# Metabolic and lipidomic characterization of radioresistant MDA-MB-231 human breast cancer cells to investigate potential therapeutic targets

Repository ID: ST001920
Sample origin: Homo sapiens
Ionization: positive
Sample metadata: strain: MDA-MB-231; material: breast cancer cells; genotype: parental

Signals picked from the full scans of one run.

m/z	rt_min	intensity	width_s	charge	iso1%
746.5	1.59	3.1e4	7	-	-
800.0	1.59	2.8e4	4	-	-
780.6	1.59	1.7e4	4	-	-
504.6	1.59	1.6e4	4	-	-
677.2	1.59	1.5e4	3	-	-
808.8	1.59	1.5e4	1	-	-
508.6	1.59	1.9e4	6	-	-
1037.0	1.59	1.8e4	3	1	66
687.5	1.59	1.5e4	4	-	-
831.7	1.59	2.4e4	3	-	-
625.0	1.59	2.1e4	5	-	-
615.0	1.59	1.9e4	1	-	-
792.3	1.59	1.9e4	7	1	68
671.2	1.59	1.7e4	4	-	-
522.4	1.59	1.6e4	6	-	-
798.1	1.59	1.6e4	6	-	-
641.8	1.59	1.5e4	10	-	-
958.0	1.59	1.5e4	1	-	-
1156.5	1.59	1.4e4	2	-	-
772.6	1.59	2.1e4	2	1	70
606.8	1.59	2.1e4	7	-	-
704.4	1.59	1.9e4	8	-	-
1040.8	1.59	1.6e4	3	-	-
806.0	1.59	1.6e4	9	-	-
754.6	1.59	1.6e4	6	-	-
830.8	1.59	1.5e4	4	-	-
680.3	1.59	1.4e4	1	-	-
750.4	1.59	1.4e4	5	-	-
604.9	1.60	1.7e4	1	-	-
797.0	1.60	1.5e4	4	-	-
580.8	1.60	1.5e4	2	-	-
575.9	1.60	1.7e4	3	-	-
642.1	1.60	1.9e4	2	-	-
1034.7	1.60	1.9e4	13	-	-
591.8	1.60	1.7e4	10	-	-
812.5	1.60	1.7e4	2	-	-
823.8	1.60	1.5e4	5	-	-
850.6	1.60	1.5e4	1	-	-
1014.4	1.60	3.0e4	4	1	45
792.5	1.60	1.7e4	8	-	-
